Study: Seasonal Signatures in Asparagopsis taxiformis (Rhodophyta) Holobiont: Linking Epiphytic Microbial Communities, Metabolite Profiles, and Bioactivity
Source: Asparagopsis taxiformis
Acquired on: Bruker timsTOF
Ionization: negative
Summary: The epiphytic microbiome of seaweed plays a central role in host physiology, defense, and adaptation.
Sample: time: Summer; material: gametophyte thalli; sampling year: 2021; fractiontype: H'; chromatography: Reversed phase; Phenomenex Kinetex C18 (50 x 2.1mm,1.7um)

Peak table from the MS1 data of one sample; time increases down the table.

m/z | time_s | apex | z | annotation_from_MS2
158.8449 | 318 | 2.5e4 | - |
370.6745 | 319 | 4.0e4 | - |
307.1550 | 319 | 5.3e3 | - |
379.9809 | 319 | 4.5e3 | - |
195.1755 | 319 | 4.2e3 | - |
333.1455 | 319 | 4.0e3 | - |
160.8430 | 320 | 4.8e4 | - |
374.6704 | 320 | 3.9e4 | - |
162.8408 | 320 | 2.4e4 | - |
368.6764 | 320 | 1.0e4 | - |
377.9831 | 320 | 5.1e3 | - |
372.6724 | 321 | 5.8e4 | - |
239.0775 | 323 | 2.7e4 | - |
376.6685 | 323 | 9.7e3 | - |
538.5452 | 324 | 2.8e4 | - |
418.1996 | 325 | 5.3e4 | 1 |
540.5431 | 325 | 2.7e4 | - |
542.5411 | 325 | 1.4e4 | - |
536.5471 | 325 | 1.3e4 | - |
157.1234 | 327 | 2.3e4 | 1 |
422.7349 | 327 | 2.0e4 | 1 |
421.7386 | 327 | 5.9e3 | - |
426.7313 | 327 | 5.8e3 | - |
420.7370 | 327 | 5.8e3 | - |
293.1759 | 328 | 1.3e5 | 1 | C17H25O4-
236.1054 | 328 | 4.6e4 | 1 |
221.1546 | 328 | 2.6e4 | 1 |
315.1576 | 328 | 6.1e3 | - |
642.5079 | 331 | 9.8e3 | - |
164.0716 | 331 | 9.1e3 | - |
644.5058 | 331 | 7.3e3 | - |
640.5095 | 331 | 6.7e3 | - |
453.8442 | 332 | 3.2e4 | 1 |
329.2333 | 332 | 4.0e3 | - |
277.1809 | 334 | 1.5e4 | 1 |
309.1708 | 334 | 8.1e3 | 1 |
492.5937 | 334 | 5.3e3 | - |
345.1457 | 335 | 7.7e3 | 1 |
494.5918 | 335 | 5.5e3 | - |
450.6643 | 336 | 1.1e4 | - |
454.6601 | 336 | 9.9e3 | - |
452.6623 | 337 | 1.7e4 | - |
500.6836 | 337 | 1.7e4 | 1 |
498.6858 | 337 | 1.2e4 | - |
375.2649 | 337 | 5.6e3 | - |
357.9931 | 339 | 1.2e4 | 1 |
432.7973 | 339 | 4.4e3 | - |
430.7996 | 340 | 6.3e3 | - |
337.2020 | 341 | 7.7e3 | 1 |
424.8699 | 341 | 5.3e3 | - |
400.6675 | 341 | 4.4e3 | - |
239.1289 | 342 | 6.4e3 | - |
195.1388 | 343 | 7.8e3 | - |
511.8501 | 343 | 5.3e3 | - |
627.5617 | 343 | 5.0e3 | - |
116.9285 | 344 | 2.1e4 | - |
547.6352 | 344 | 1.3e4 | - |
549.6335 | 344 | 1.2e4 | - |
453.6938 | 344 | 8.7e3 | - |
629.5590 | 344 | 6.0e3 | - |
545.6375 | 344 | 5.8e3 | - |
551.6315 | 344 | 5.8e3 | - |
631.5568 | 344 | 5.1e3 | - |
451.6961 | 344 | 5.0e3 | - |
455.6914 | 344 | 4.9e3 | - |
451.3172 | 345 | 1.4e4 | 1 |
391.2961 | 345 | 1.1e4 | 1 |
437.3017 | 345 | 4.3e3 | - |
530.5722 | 346 | 2.1e4 | - |
532.5705 | 346 | 2.0e4 | - |
528.5742 | 346 | 1.1e4 | - |
534.5686 | 346 | 9.7e3 | - |
674.4954 | 346 | 4.4e3 | 1 |
540.5794 | 348 | 3.4e4 | - |
538.5814 | 348 | 2.3e4 | - |
542.5772 | 348 | 2.3e4 | - |
544.5754 | 348 | 6.1e3 | - |
536.5828 | 348 | 5.6e3 | - |
676.4937 | 348 | 5.2e3 | - |
431.0468 | 349 | 2.4e4 | 1 |
528.6779 | 349 | 1.2e4 | - |
526.6798 | 349 | 8.4e3 | - |
530.6762 | 349 | 7.1e3 | - |
468.6571 | 350 | 2.2e4 | - |
466.6588 | 350 | 1.6e4 | - |
470.6548 | 350 | 1.4e4 | - |
294.7621 | 350 | 4.6e3 | - |
624.6479 | 352 | 1.2e4 | 1 |
311.1863 | 352 | 4.3e3 | - |
292.7642 | 353 | 4.9e3 | - |
622.6508 | 355 | 4.8e3 | - |
542.6558 | 356 | 6.0e3 | 1 |
580.5916 | 357 | 1.4e4 | - |
578.5939 | 357 | 1.4e4 | - |
544.6542 | 357 | 8.5e3 | 1 |
576.5960 | 357 | 8.0e3 | - |
582.5900 | 357 | 6.7e3 | - |
188.9393 | 359 | 8.7e3 | - |
195.1389 | 360 | 3.1e4 | 1 |
658.5007 | 360 | 2.4e4 | 1 |
664.4954 | 360 | 9.8e3 | - |
239.1288 | 360 | 9.4e3 | - |
375.1557 | 360 | 6.8e3 | - |
660.4985 | 362 | 3.3e4 | 1 |
171.1389 | 362 | 1.1e4 | - |
656.5026 | 362 | 1.1e4 | 1 |
351.2175 | 362 | 4.5e3 | - |
361.2018 | 364 | 1.5e4 | 1 |
221.1543 | 364 | 1.1e4 | - |
423.2016 | 364 | 9.5e3 | 1 |
247.1703 | 364 | 5.7e3 | - |
218.9310 | 366 | 2.0e4 | - |
329.1508 | 366 | 9.8e3 | 1 |
646.4845 | 368 | 4.6e3 | - |
277.1807 | 370 | 3.0e5 | 1 |
732.9378 | 370 | 2.5e4 | 1 |
563.0158 | 370 | 5.4e3 | 1 |
303.0561 | 370 | 5.4e3 | - |
460.6704 | 372 | 2.4e4 | - |
458.6723 | 372 | 1.7e4 | - |
462.6684 | 372 | 1.6e4 | - |
464.6660 | 372 | 5.4e3 | - |
316.8310 | 372 | 4.7e3 | - |
456.6744 | 372 | 4.3e3 | - |
206.1549 | 373 | 5.8e3 | - |
122.9675 | 373 | 4.0e3 | - |
570.5041 | 374 | 8.8e3 | - |
326.9062 | 376 | 2.2e4 | 1 |
572.5019 | 376 | 1.2e4 | - |
324.9081 | 376 | 1.1e4 | - |
574.4999 | 376 | 9.1e3 | - |
318.7432 | 376 | 4.8e3 | - |
568.5062 | 376 | 4.8e3 | - |
320.7416 | 376 | 4.1e3 | - |
235.1215 | 377 | 1.7e4 | 1 |
221.1546 | 377 | 1.3e4 | 1 |
399.1198 | 377 | 7.7e3 | - |
292.1920 | 377 | 4.2e3 | - |
315.2540 | 377 | 4.0e3 | - |
293.1760 | 379 | 9.8e3 | 1 |
415.1144 | 379 | 4.6e3 | - |
223.0283 | 380 | 5.5e3 | - |
666.5478 | 380 | 4.1e3 | - |
509.0216 | 381 | 4.1e3 | - |
206.9499 | 383 | 4.3e3 | - |
565.0317 | 385 | 4.4e3 | - |
686.6844 | 387 | 1.4e4 | 1 |
684.6860 | 387 | 6.4e3 | - |
122.9675 | 387 | 4.0e3 | - |
223.1341 | 388 | 2.8e4 | 1 | C13H19O3-
589.0317 | 388 | 1.3e4 | 1 |
271.2282 | 391 | 5.0e3 | - |
734.9540 | 394 | 9.7e3 | 1 |
816.5043 | 394 | 4.4e3 | - |
473.0733 | 397 | 7.8e3 | 1 |
471.0748 | 397 | 4.2e3 | - |
445.1864 | 399 | 2.2e4 | 1 |
328.9219 | 399 | 1.6e4 | 1 |
326.9238 | 399 | 7.8e3 | - |
456.6935 | 399 | 7.3e3 | - |
458.6917 | 399 | 5.4e3 | - |
454.6952 | 399 | 5.1e3 | - |
265.1084 | 399 | 4.0e3 | - |
544.9665 | 400 | 1.5e4 | - |
480.9698 | 400 | 5.3e3 | - |
379.2488 | 401 | 1.1e4 | 1 |
822.3950 | 402 | 6.8e3 | - |
824.3933 | 402 | 5.6e3 | - |
820.3978 | 402 | 4.2e3 | - |
297.1530 | 402 | 4.2e3 | - |
265.1483 | 403 | 9.8e3 | - |
216.8329 | 404 | 8.3e3 | - |
780.3766 | 404 | 7.4e3 | - |
778.3789 | 404 | 6.2e3 | - |
586.9320 | 404 | 5.6e3 | - |
824.3263 | 404 | 4.9e3 | - |
782.3744 | 404 | 4.8e3 | - |
588.9300 | 404 | 4.7e3 | - |
776.3802 | 404 | 4.0e3 | - |
486.1670 | 405 | 7.3e3 | 1 |
236.0930 | 405 | 5.0e3 | - |
269.2124 | 408 | 2.7e4 | 1 |
191.1078 | 408 | 6.2e3 | - |
291.1995 | 408 | 6.1e3 | - |
211.1340 | 409 | 6.3e4 | 1 | C12H19O3-
167.1442 | 409 | 1.8e4 | 1 |
154.0634 | 409 | 1.1e4 | - |
395.2437 | 409 | 6.5e3 | - |
858.8347 | 411 | 9.5e3 | 1 |
526.7358 | 411 | 7.0e3 | - |
317.2154 | 411 | 6.1e3 | - |
528.7333 | 411 | 4.6e3 | - |
524.7376 | 411 | 4.2e3 | - |
591.0474 | 412 | 1.7e4 | 1 |
688.9123 | 413 | 4.5e3 | - |
433.2592 | 414 | 1.6e4 | 1 |
594.9636 | 414 | 5.9e3 | - |
276.7993 | 416 | 1.5e4 | - |
311.1687 | 416 | 1.4e4 | 1 |
540.5793 | 418 | 1.3e4 | - |
538.5814 | 419 | 1.1e4 | - |
542.5774 | 419 | 6.4e3 | - |
536.5839 | 419 | 6.0e3 | - |
300.8366 | 419 | 5.8e3 | - |
297.2438 | 420 | 1.1e4 | 1 |
309.1742 | 420 | 5.2e3 | - |
199.1704 | 421 | 3.8e4 | 1 |
419.1063 | 424 | 9.0e3 | 1 |
305.2152 | 424 | 4.6e3 | - |
614.7326 | 428 | 5.3e3 | - |
442.7958 | 429 | 4.4e3 | - |
618.4899 | 430 | 1.6e4 | - |
616.4918 | 430 | 1.3e4 | - |
620.4874 | 430 | 1.2e4 | - |
380.7447 | 430 | 1.1e4 | - |
378.7465 | 430 | 1.1e4 | - |
614.4939 | 430 | 5.1e3 | - |
622.4855 | 430 | 4.6e3 | - |
642.7275 | 431 | 6.3e3 | - |
644.7260 | 431 | 4.8e3 | - |
640.7296 | 431 | 4.6e3 | 1 |
325.1845 | 432 | 1.8e4 | 1 |
263.1656 | 433 | 4.3e3 | - |
343.1913 | 435 | 1.3e4 | 1 |
714.9280 | 436 | 1.6e4 | 1 |
249.1861 | 436 | 8.9e3 | - |
293.1780 | 436 | 8.8e3 | - |
335.2228 | 436 | 4.3e3 | - |
290.8160 | 436 | 4.0e3 | - |
421.2263 | 437 | 4.3e4 | 1 |
299.2592 | 438 | 8.1e3 | 1 |
604.6462 | 440 | 4.4e3 | - |
606.6438 | 441 | 4.4e3 | - |
218.8308 | 442 | 4.4e3 | - |
225.1860 | 443 | 8.2e3 | - |
214.8350 | 443 | 4.8e3 | - |
459.1750 | 444 | 7.4e3 | 1 |
252.1605 | 444 | 4.0e3 | - |
339.1997 | 448 | 2.4e4 | 1 |
213.1860 | 451 | 9.9e3 | - |
653.3010 | 451 | 6.4e3 | 1 |
337.2053 | 453 | 5.8e3 | - |
541.0988 | 453 | 5.6e3 | - |
469.1218 | 453 | 4.9e3 | - |
665.0839 | 453 | 4.7e3 | 1 |
447.1397 | 454 | 5.9e3 | - |
701.0602 | 454 | 5.6e3 | 1 |
716.9436 | 455 | 1.3e4 | 1 |
297.2437 | 457 | 2.2e4 | 1 |
275.2017 | 457 | 5.4e3 | - |
369.3011 | 457 | 4.2e3 | - |
345.2473 | 460 | 4.8e3 | - |
381.2314 | 461 | 4.8e3 | - |
473.2826 | 462 | 1.5e4 | 1 |
323.1867 | 462 | 6.1e3 | - |
251.2018 | 463 | 1.8e4 | 1 |
507.1378 | 463 | 5.2e3 | - |
299.2016 | 465 | 2.3e4 | 1 |
447.1373 | 470 | 5.5e3 | - |
233.1547 | 472 | 1.4e5 | 1 |
239.2017 | 472 | 1.4e4 | 1 |
247.1704 | 474 | 5.6e3 | - |
433.2592 | 474 | 5.3e3 | - |
255.2329 | 475 | 9.7e4 | 1 |
590.6665 | 475 | 1.0e4 | - |
592.6646 | 475 | 9.9e3 | - |
594.6626 | 475 | 5.6e3 | - |
588.6685 | 475 | 4.8e3 | - |
301.2171 | 479 | 1.4e4 | 1 |
227.2015 | 480 | 3.1e5 | 1 |
813.4320 | 481 | 5.1e3 | 1 |
583.1859 | 482 | 4.3e3 | - |
277.2172 | 485 | 4.2e4 | 1 |
250.1448 | 486 | 1.0e4 | - |
459.3112 | 487 | 8.1e3 | - |
781.4413 | 489 | 1.2e4 | 1 |
745.4647 | 489 | 5.6e3 | 1 |
144.9966 | 489 | 4.3e3 | - |
489.1812 | 492 | 5.8e3 | 1 |
487.1840 | 494 | 4.6e3 | - |
253.2171 | 495 | 4.0e5 | 1 |
205.1596 | 496 | 3.3e6 | 1 |
281.2487 | 498 | 2.5e4 | 1 |
826.9566 | 501 | 5.1e3 | - |
425.2692 | 501 | 5.0e3 | - |
291.1967 | 502 | 2.5e4 | 1 |
126.9049 | 503 | 4.9e5 | - |
535.1693 | 503 | 2.8e4 | 1 |
499.1921 | 503 | 9.4e3 | 1 |
559.2135 | 503 | 6.8e3 | 1 |
172.9104 | 503 | 6.8e3 | - |
545.1985 | 503 | 4.3e3 | - |
303.2331 | 506 | 1.2e5 | 1 |
221.1549 | 507 | 1.2e4 | 1 |
405.2684 | 507 | 6.3e3 | - |
241.2174 | 509 | 1.7e5 | 1 |
747.4578 | 509 | 1.7e4 | 1 |
353.3063 | 512 | 4.6e4 | 1 |
301.2172 | 512 | 1.4e4 | - |
279.2331 | 513 | 1.5e5 | 1 |
427.2851 | 515 | 9.4e3 | 1 |
439.2867 | 517 | 5.6e3 | - |
329.2489 | 519 | 6.4e3 | - |
429.3003 | 520 | 5.8e3 | - |
439.3062 | 521 | 1.2e4 | 1 |
447.3110 | 521 | 4.2e3 | - |
267.2330 | 524 | 3.1e4 | 1 |
397.1203 | 524 | 5.5e3 | - |
395.1220 | 524 | 5.1e3 | - |
395.2436 | 524 | 4.6e3 | - |
306.1994 | 525 | 1.8e4 | - |
352.3221 | 525 | 1.4e4 | - |
412.3429 | 525 | 1.2e4 | - |
484.3057 | 525 | 8.4e3 | - |
351.2905 | 527 | 2.1e4 | 1 |
443.3164 | 527 | 1.1e4 | - |
341.2693 | 528 | 5.0e3 | - |
428.3376 | 530 | 5.0e3 | - |
672.2927 | 530 | 4.5e3 | - |
658.2769 | 530 | 4.0e3 | - |
305.2486 | 531 | 2.5e4 | 1 |
554.8033 | 531 | 7.8e3 | - |
534.3022 | 533 | 6.6e3 | - |
477.3218 | 533 | 4.3e3 | - |
467.2313 | 534 | 5.0e3 | 1 |
355.3218 | 536 | 4.4e3 | 1 |
255.2330 | 538 | 2.4e6 | 1 |
585.5281 | 538 | 3.7e4 | 1 |
431.3165 | 538 | 9.2e3 | - |
397.1384 | 538 | 7.9e3 | - |
561.4374 | 538 | 7.1e3 | 1 |
399.1364 | 538 | 6.8e3 | - |
443.3169 | 538 | 6.4e3 | 1 |
377.3044 | 538 | 5.9e3 | - |
729.6248 | 538 | 5.4e3 | 1 |
323.2204 | 538 | 4.4e3 | - |
663.5046 | 538 | 4.0e3 | - |
413.3053 | 545 | 4.4e3 | - |
303.2330 | 547 | 1.6e4 | - |
281.2487 | 549 | 1.1e6 | 1 |
331.2646 | 549 | 2.1e4 | 1 |
611.5435 | 549 | 2.0e4 | 1 |
655.4211 | 550 | 9.7e4 | 1 |
331.0565 | 550 | 4.8e4 | 1 |
691.3977 | 550 | 3.7e4 | 1 | C39H60ClO8-
295.2643 | 552 | 9.2e3 | 1 |
695.3110 | 556 | 3.5e5 | 1 |
681.2954 | 556 | 1.2e5 | 1 |
671.2667 | 556 | 2.1e4 | - |
673.2649 | 556 | 7.6e3 | - |
447.1338 | 556 | 6.4e3 | - |
269.2486 | 558 | 2.3e5 | 1 |
599.5432 | 558 | 5.8e3 | 1 |
415.3064 | 560 | 2.8e4 | 1 |
401.2908 | 560 | 7.3e3 | - |
307.2645 | 562 | 1.5e4 | 1 |
172.9105 | 564 | 5.5e3 | - |
807.5251 | 564 | 4.2e3 | 1 |
407.2652 | 567 | 1.4e5 | 1 |
443.2418 | 567 | 7.6e4 | 1 |
467.2863 | 567 | 4.3e4 | 1 |
453.2706 | 569 | 3.1e4 | 1 |
658.2769 | 569 | 2.7e4 | 1 |
672.2923 | 569 | 1.7e4 | 1 |
479.3741 | 569 | 1.4e4 | - |
284.2659 | 569 | 5.3e3 | - |
447.2361 | 571 | 5.4e3 | - |
242.1764 | 573 | 4.8e4 | 1 | C13H24NO3-
720.2945 | 573 | 5.3e3 | - |
297.2794 | 573 | 4.5e3 | - |
333.2801 | 575 | 6.1e3 | - |
503.3738 | 575 | 5.0e3 | - |
157.1235 | 579 | 2.3e4 | - |
765.4807 | 579 | 4.8e3 | - |
567.3894 | 581 | 1.2e4 | 1 |
295.2642 | 582 | 8.5e4 | 1 |
339.3267 | 582 | 6.2e4 | 1 |
686.3074 | 584 | 2.5e5 | 1 |
700.3230 | 584 | 1.4e5 | 1 |
516.2875 | 584 | 2.2e4 | 1 |
640.3020 | 584 | 1.8e4 | 1 |
676.2782 | 584 | 1.5e4 | 1 |
496.2814 | 584 | 9.8e3 | 1 |
476.2754 | 584 | 9.4e3 | 1 |
223.0281 | 584 | 8.5e3 | - |
680.3164 | 584 | 6.5e3 | 1 |
459.3470 | 586 | 8.1e3 | - |
556.3002 | 586 | 7.2e3 | 1 |
369.3006 | 586 | 7.0e3 | - |
405.0362 | 586 | 6.2e3 | - |
391.0206 | 586 | 6.1e3 | - |
332.2965 | 586 | 5.9e3 | - |
645.4727 | 586 | 4.6e3 | 1 |
658.2765 | 588 | 5.3e4 | 1 |
672.2918 | 588 | 3.4e4 | 1 |
489.3577 | 588 | 6.8e3 | - |
488.2565 | 588 | 6.6e3 | 1 |
612.2708 | 588 | 5.3e3 | - |
383.3527 | 590 | 6.5e3 | - |
473.2818 | 592 | 5.6e4 | 1 |
